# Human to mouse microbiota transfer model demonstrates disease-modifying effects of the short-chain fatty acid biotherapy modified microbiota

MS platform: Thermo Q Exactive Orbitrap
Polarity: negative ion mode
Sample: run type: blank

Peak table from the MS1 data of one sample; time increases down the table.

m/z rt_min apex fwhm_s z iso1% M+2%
190.9436 13.92 3.4e4 10 - - -
283.9063 13.93 1.1e5 8 - - -
100.9968 13.93 6.5e4 10 - - -
167.9317 13.93 4.7e4 83 - - -
292.3968 13.93 4.6e4 43 - - -
295.4054 13.93 4.2e4 10 - - -
87.0086 13.93 3.9e4 7 - - -
100.9932 13.95 6.8e4 21 - - -
221.8005 13.95 5.3e4 64 - - -
674.7812 13.95 4.3e4 6 - - -
377.9824 13.95 3.6e4 7 - - -
103.0147 13.95 3.6e4 13 - - -
565.8017 13.96 6.9e4 9 - - -
640.7814 13.96 6.7e4 37 - - -
545.8103 13.98 1.3e5 19 - - -
562.7972 13.98 9.9e4 16 - - -
540.8087 13.98 8.4e4 60 - - -
858.6995 13.98 7.9e4 23 - - -
648.7664 13.98 7.3e4 25 - - -
564.7912 13.98 6.8e4 16 - - -
508.8015 13.98 5.0e4 13 - - -
334.3807 13.98 4.0e4 9 - - -
225.7959 13.98 3.7e4 79 - - -
439.8459 14.00 1.1e5 45 - - -
304.4036 14.00 5.2e4 21 - - -
214.8325 14.00 4.8e4 28 - - -
101.9807 14.01 1.0e5 35 - - -
704.7535 14.01 5.2e4 12 - - -
156.9362 14.01 4.3e4 50 - - -
381.8668 14.01 3.5e4 7 - - -
405.8459 14.03 1.0e5 77 - - -
294.8871 14.03 4.2e4 13 - - -
818.7054 14.04 1.0e5 42 - - -
157.0505 14.04 5.6e4 20 - - -
126.9049 14.04 5.5e4 24 - - -
228.2048 14.04 5.1e4 44 - - -
451.8454 14.04 3.7e4 4 - - -
182.9553 14.04 3.7e4 22 - - -
280.8985 14.04 3.6e4 5 - - -
165.0406 14.04 3.6e4 7 - - -
418.3565 14.06 6.1e4 18 - - -
91.0219 14.06 5.2e4 29 - - -
312.0112 14.06 4.8e4 10 - - -
574.7891 14.06 4.1e4 9 - - -
520.8108 14.07 1.1e5 20 - - -
181.0717 14.07 7.8e4 17 - - -
670.7578 14.07 7.3e4 25 - - -
615.7780 14.07 5.4e4 10 - - -
696.7685 14.07 5.1e4 13 - - -
115.0037 14.07 3.6e4 7 - - -
595.7848 14.09 6.4e4 29 - - -
365.8738 14.09 5.6e4 15 - - -
501.8186 14.09 5.2e4 35 - - -
422.8332 14.09 4.4e4 7 - - -
453.8506 14.09 4.0e4 5 - - -
289.9031 14.09 3.8e4 10 - - -
159.0662 14.09 3.4e4 19 - - -
428.8592 14.10 5.3e4 23 - - -
782.7128 14.10 4.9e4 16 - - -
468.8278 14.10 3.7e4 12 - - -
746.7409 14.10 3.5e4 15 - - -
447.8326 14.12 1.6e5 41 - - -
355.8724 14.12 1.4e5 48 - - -
626.7763 14.12 6.9e4 21 - - -
100.9786 14.12 6.8e4 25 - - -
398.8649 14.12 4.8e4 28 - - -
390.8701 14.12 4.4e4 12 - - -
210.9319 14.12 3.5e4 7 - - -
597.3849 14.12 3.4e4 20 - - -
458.8281 14.14 1.2e5 43 - - -
386.8642 14.14 1.1e5 20 - - -
100.9938 14.14 6.7e4 8 - - -
436.8405 14.14 6.3e4 36 - - -
280.9043 14.14 5.5e4 5 - - -
701.7464 14.14 5.3e4 17 - - -
151.0399 14.14 4.1e4 55 - - -
395.8529 14.14 3.9e4 17 - - -
95.9800 14.15 1.6e5 17 - - -
352.8936 14.15 1.3e5 56 - - -
553.7966 14.15 1.2e5 28 - - -
418.8650 14.15 1.1e5 68 - - -
522.8055 14.15 9.3e4 90 - - -
690.7526 14.15 7.9e4 18 - - -
511.8101 14.15 6.7e4 25 - - -
100.9981 14.15 6.6e4 9 - - -
534.8210 14.15 5.4e4 11 - - -
224.9065 14.15 4.8e4 8 - - -
396.8594 14.15 3.9e4 8 - - -
790.7075 14.15 3.6e4 5 - - -
467.8286 14.17 1.4e5 38 - - -
372.8594 14.17 1.1e5 23 - - -
239.9295 14.17 8.1e4 23 - - -
481.8392 14.17 6.7e4 13 - - -
489.8201 14.17 6.7e4 30 - - -
312.3928 14.17 4.7e4 22 - - -
435.8450 14.17 4.6e4 8 - - -
607.7827 14.17 4.4e4 9 - - -
319.8781 14.17 3.3e4 6 - - -
628.7687 14.18 9.6e4 37 - - -
475.8156 14.18 6.2e4 76 - - -
345.8769 14.18 5.1e4 7 - - -
381.8651 14.18 3.8e4 6 - - -
333.8809 14.20 1.3e5 54 - - -
459.8396 14.20 1.2e5 41 - - -
542.8022 14.20 6.7e4 18 - - -
646.7715 14.20 4.8e4 26 - - -
456.8332 14.21 1.3e5 96 - - -
406.8581 14.21 1.2e5 23 1 33 -
286.9224 14.21 6.6e4 49 - - -
354.3773 14.21 5.5e4 25 - - -
221.0819 14.21 5.1e4 21 - - -
656.7508 14.21 4.3e4 21 - - -
112.0403 14.21 3.7e4 9 - - -
634.7650 14.21 3.5e4 18 - - -
346.8462 14.21 3.3e4 8 - - -
142.9171 14.23 1.1e5 93 - - -
478.8270 14.23 8.8e4 9 - - -
637.7713 14.23 6.9e4 36 - - -
337.8883 14.23 5.2e4 20 - - -
143.0349 14.23 5.0e4 9 - - -
144.9707 14.23 4.5e4 7 - - -
188.9307 14.23 4.0e4 42 - - -
687.7464 14.23 3.8e4 13 - - -
734.7299 14.25 5.0e4 7 - - -
603.7699 14.25 4.8e4 28 - - -
395.8562 14.25 4.7e4 8 - - -
113.0244 14.25 3.6e4 5 - - -
425.8427 14.26 1.0e5 47 - - -
509.8127 14.26 6.5e4 8 - - -
370.8647 14.26 5.4e4 41 - - -
570.7854 14.26 5.2e4 14 - - -
267.9083 14.26 3.9e4 16 - - -
342.8675 14.26 3.8e4 7 - - -
584.7891 14.28 4.5e4 21 - - -
319.8779 14.28 3.6e4 10 - - -
253.2173 14.28 3.6e4 15 - - -
353.8763 14.29 1.2e5 54 1 38 -
247.9114 14.29 1.1e5 54 - - -
573.7937 14.29 8.7e4 37 - - -
383.8548 14.29 7.4e4 23 - - -
289.9028 14.29 5.0e4 16 - - -
297.8858 14.29 4.3e4 12 - - -
251.9197 14.29 3.3e4 22 - - -
238.9129 14.31 1.7e5 70 - - -
368.8702 14.31 1.1e5 69 - - -
531.8088 14.31 8.5e4 25 - - -
550.7877 14.31 5.8e4 31 - - -
154.0509 14.31 3.9e4 27 - - -
548.8177 14.31 3.6e4 8 - - -
146.0247 14.31 3.4e4 14 - - -
228.9147 14.31 3.3e4 7 - - -
497.8061 14.32 7.3e4 23 - - -
101.0607 14.32 4.6e4 35 - - -
205.1597 14.32 4.3e4 47 - - -
458.8576 14.32 3.8e4 8 - - -
238.1086 14.32 3.6e4 6 - - -
173.9573 14.34 4.8e4 29 - - -
304.9024 14.34 4.8e4 7 - - -
265.1475 14.34 3.5e4 21 - - -
414.8464 14.36 1.8e5 47 - - -
410.4061 14.36 5.1e4 22 - - -
181.9589 14.36 3.7e4 9 - - -
308.8824 14.37 1.7e5 66 - - -
581.7810 14.37 3.8e4 13 - - -
443.3925 14.37 3.4e4 16 - - -
249.1493 14.37 3.3e4 7 - - -
305.8747 14.39 4.3e4 18 - - -
232.9245 14.39 4.2e4 45 - - -
381.8677 14.40 5.0e4 5 - - -
247.9308 14.42 3.4e4 16 - - -
95.9801 14.43 1.5e5 12 - - -
301.3955 14.43 4.1e4 11 - - -
390.4106 14.43 3.8e4 21 - - -
144.9705 14.43 3.7e4 22 - - -
187.0976 14.43 3.4e4 21 - - -
140.9192 14.45 9.8e4 95 - - -
600.7626 14.45 5.2e4 68 - - -
385.9696 14.45 5.1e4 14 - - -
425.9621 14.45 4.9e4 23 - - -
444.8251 14.45 4.4e4 37 - - -
534.2559 14.45 3.5e4 19 - - -
202.9187 14.46 7.7e4 41 - - -
415.8458 14.46 4.9e4 7 - - -
485.9169 14.46 3.8e4 13 - - -
255.9005 14.48 1.7e5 64 - - -
214.0342 14.48 6.3e4 22 - - -
411.8389 14.48 6.2e4 12 - - -
330.8717 14.48 5.6e4 39 - - -
357.4248 14.48 4.4e4 19 - - -
491.9340 14.48 3.6e4 21 - - -
407.3982 14.48 3.5e4 11 - - -
88.0402 14.48 3.4e4 12 - - -
512.8228 14.50 4.7e4 18 - - -
337.4285 14.50 3.7e4 13 - - -
356.9716 14.50 3.6e4 11 - - -
163.0539 14.51 7.4e4 15 - - -
464.8207 14.51 6.2e4 34 - - -
297.8862 14.53 5.3e4 12 - - -
301.8941 14.53 4.4e4 17 - - -
100.9966 14.53 3.8e4 19 - - -
709.7339 14.53 3.5e4 7 - - -
151.0563 14.53 3.4e4 14 - - -
227.9157 14.54 8.3e4 54 - - -
207.0435 14.54 6.6e4 15 - - -
508.8018 14.54 5.7e4 33 - - -
208.0389 14.54 4.2e4 18 - - -
118.0509 14.54 3.7e4 16 - - -
206.9391 14.54 3.4e4 19 - - -
323.0351 14.56 1.4e5 33 - - -
517.8025 14.56 5.9e4 40 - - -
537.2873 14.56 4.8e4 22 - - -
264.8992 14.56 3.6e4 22 - - -
98.0246 14.56 3.3e4 9 - - -
334.8765 14.57 3.6e4 25 - - -
240.8705 14.59 3.7e4 66 - - -
235.9044 14.62 1.7e5 51 - - -
280.9051 14.62 5.2e4 18 - - -
267.9084 14.62 4.5e4 6 - - -
648.7636 14.62 3.9e4 6 - - -
150.5246 14.64 8.2e4 10 - - -
523.8193 14.64 5.7e4 6 - - -
712.7434 14.64 5.3e4 6 - - -
603.7706 14.64 4.3e4 8 - - -
646.7716 14.64 3.3e4 15 - - -
300.8941 14.65 1.4e5 51 - - -
103.9988 14.65 1.3e5 182 - - -
188.9532 14.65 4.0e4 58 - - -
182.9555 14.65 3.4e4 24 - - -
96.9773 14.67 1.3e5 73 - - -
346.8764 14.67 6.2e4 23 - - -
403.8495 14.67 6.2e4 20 - - -
363.0277 14.67 3.7e4 34 - - -
455.8195 14.68 6.2e4 42 - - -
322.8622 14.68 6.2e4 34 - - -
478.8316 14.68 4.7e4 21 - - -
550.7878 14.68 4.5e4 30 - - -
263.8879 14.68 3.4e4 16 - - -
391.8419 14.70 5.5e4 52 - - -
185.0552 14.70 3.2e4 20 - - -
285.8783 14.71 5.4e4 44 - - -
312.9002 14.71 4.8e4 33 - - -
536.7850 14.71 4.2e4 20 - - -
532.2579 14.71 4.0e4 12 - - -
558.7759 14.71 3.8e4 40 - - -
115.0037 14.71 3.8e4 95 - - -
100.9925 14.71 3.5e4 17 - - -
399.8286 14.71 3.3e4 13 - - -
95.9801 14.73 1.6e5 14 - - -
388.8338 14.73 7.6e4 51 - - -
433.8290 14.73 6.1e4 43 - - -
570.7839 14.73 4.5e4 13 - - -
100.9964 14.73 3.4e4 10 - - -
338.8602 14.75 6.9e4 23 - - -
358.8565 14.75 5.6e4 40 - - -
528.7987 14.75 4.6e4 54 - - -
509.8133 14.75 4.1e4 5 - - -
531.2545 14.76 9.5e4 52 - - -
494.8001 14.78 8.1e4 36 - - -
422.8341 14.78 6.9e4 35 - - -
533.2528 14.79 1.0e5 55 - - -
299.8821 14.79 9.7e4 45 - - -
539.7947 14.79 4.5e4 36 - - -
159.0661 14.79 3.7e4 28 - - -
96.9599 14.81 9.9e4 54 - - -
314.9003 14.81 3.3e4 9 - - -
235.9535 14.82 7.9e4 55 - - -
385.9700 14.82 4.6e4 9 - - -
122.9068 14.82 4.6e4 17 - - -
523.8177 14.82 3.2e4 6 - - -
154.9473 14.84 1.0e5 93 - - -
280.0056 14.84 9.9e4 12 - - -
319.9982 14.84 5.2e4 41 - - -
389.8720 14.84 3.9e4 7 - - -
154.0510 14.84 3.6e4 9 - - -
398.3977 14.84 3.6e4 7 - - -
176.0296 14.84 3.3e4 16 - - -
185.1055 14.86 4.8e4 24 - - -
151.0563 14.86 4.7e4 18 - - -
208.0172 14.86 4.2e4 13 - - -
387.4028 14.86 3.8e4 8 - - -
267.9085 14.86 3.5e4 16 - - -
206.9390 14.86 3.2e4 10 - - -
535.2893 14.87 8.0e4 43 - - -
134.0490 14.87 7.3e4 18 - - -
141.9664 14.87 4.0e4 60 - - -
578.7724 14.89 4.5e4 8 - - -
107.0664 14.89 3.5e4 15 - - -
151.0208 14.90 8.2e4 13 - - -
256.8902 14.92 9.0e4 60 - - -
264.9869 14.92 6.0e4 32 - - -
303.0492 14.92 5.4e4 11 - - -
164.9392 14.93 5.5e4 61 - - -
419.8258 14.93 4.9e4 33 - - -
466.8164 14.93 4.2e4 5 - - -
489.2323 14.93 3.3e4 6 - - -
305.8745 14.95 4.8e4 42 - - -
412.8490 14.95 4.0e4 36 - - -
312.8761 14.95 3.9e4 30 - - -
304.9794 14.95 3.5e4 27 - - -
408.8538 14.95 3.4e4 9 - - -
100.9967 14.97 4.9e4 18 - - -
547.7829 14.97 3.3e4 13 - - -
342.3690 14.97 3.2e4 14 - - -
224.9068 14.98 3.8e4 4 - - -
250.1447 14.98 3.7e4 54 - - -
362.8536 15.00 4.7e4 29 - - -
556.7808 15.01 5.8e4 52 - - -
174.0544 15.03 1.3e5 14 - - -
402.8379 15.03 8.5e4 32 - - -
341.1086 15.03 4.5e4 16 - - -
214.0472 15.03 3.8e4 12 - - -
516.7890 15.04 1.5e5 51 - - -
212.8347 15.04 4.6e4 23 - - -
330.8718 15.04 4.4e4 24 - - -
151.0754 15.04 4.4e4 17 - - -
236.0549 15.04 3.7e4 11 - - -
253.1195 15.04 3.6e4 39 - - -
451.3608 15.04 3.3e4 20 - - -
349.8551 15.06 1.0e5 51 - - -
360.8509 15.06 7.7e4 24 - - -
319.8780 15.06 5.1e4 6 - - -
616.7387 15.06 4.9e4 32 - - -
536.7867 15.06 4.3e4 8 - - -
505.7940 15.06 3.3e4 24 - - -
369.8517 15.08 9.0e4 54 - - -
428.8248 15.08 7.0e4 45 - - -
252.8919 15.08 4.5e4 30 - - -
449.8036 15.08 4.3e4 23 - - -
150.9379 15.08 3.5e4 10 - - -
151.0693 15.09 1.0e5 9 - - -
463.8067 15.09 5.9e4 33 - - -
148.9618 15.09 5.6e4 101 - - -
263.8876 15.09 4.2e4 29 - - -
238.1086 15.09 3.8e4 24 - - -
597.7529 15.09 3.6e4 12 - - -
190.9187 15.11 5.3e4 74 - - -
441.8166 15.11 4.2e4 41 - - -
450.8159 15.12 1.6e5 49 - - -
472.8066 15.12 7.6e4 36 - - -
346.8476 15.12 7.2e4 45 - - -
380.8470 15.12 6.1e4 20 - - -
134.0621 15.12 3.8e4 19 - - -
577.7568 15.12 3.5e4 15 - - -
622.7528 15.14 8.1e4 60 - - -
413.8327 15.14 7.6e4 25 - - -
452.8130 15.14 6.7e4 31 - - -
160.9357 15.14 3.9e4 73 - - -
538.7793 15.15 6.1e4 18 - - -
370.0604 15.15 3.7e4 8 - - -
296.8732 15.17 8.7e4 29 - - -
474.8015 15.17 5.2e4 16 - - -
544.7747 15.17 4.2e4 7 - - -
427.8116 15.17 3.5e4 8 - - -
460.8010 15.18 4.2e4 27 - - -
502.7869 15.18 4.0e4 4 - - -
510.7751 15.20 7.8e4 33 - - -
293.8651 15.20 4.3e4 14 - - -
483.8024 15.20 4.1e4 17 - - -
377.8389 15.22 7.1e4 28 - - -
200.9331 15.22 3.7e4 115 - - -
517.7939 15.22 3.7e4 9 - - -
288.0748 15.22 3.6e4 38 - - -
264.8998 15.22 3.2e4 31 - - -
199.0152 15.23 7.7e4 12 - - -
399.8293 15.23 5.6e4 18 - - -
119.0170 15.23 3.6e4 10 - - -
278.8801 15.25 1.4e5 62 - - -
316.8692 15.25 9.8e4 12 - - -
136.0372 15.25 3.9e4 13 - - -
192.9982 15.25 3.7e4 22 - - -
160.9426 15.25 3.4e4 11 - - -
298.9625 15.25 3.4e4 17 - - -
87.0086 15.25 3.3e4 16 - - -
438.8087 15.26 4.5e4 29 - - -
578.7697 15.26 4.2e4 19 - - -
524.7751 15.26 3.7e4 11 - - -
296.9340 15.26 3.4e4 15 - - -
162.9404 15.26 3.4e4 13 - - -
357.8422 15.28 8.0e4 37 - - -
280.9608 15.28 7.1e4 12 - - -
430.8204 15.28 6.9e4 7 - - -
214.9890 15.28 4.7e4 13 - - -
159.0661 15.28 3.3e4 39 - - -
174.9965 15.29 7.5e4 13 - - -
457.7913 15.29 3.6e4 8 - - -
221.0230 15.29 3.5e4 15 - - -
638.7273 15.31 9.0e4 27 - - -
585.7450 15.31 4.0e4 11 - - -
372.8785 15.31 4.0e4 30 - - -
513.7814 15.31 3.5e4 24 - - -
572.7544 15.33 4.9e4 21 - - -
332.8441 15.33 3.3e4 8 - - -
131.0349 15.34 5.8e4 20 - - -
125.0243 15.34 4.1e4 71 - - -
119.0430 15.36 1.1e5 13 - - -
308.0608 15.36 4.1e4 56 - - -
415.8040 15.36 3.8e4 8 - - -
132.0302 15.36 3.6e4 29 - - -
679.5016 15.36 3.6e4 12 - - -
466.7895 15.37 1.2e5 34 - - -
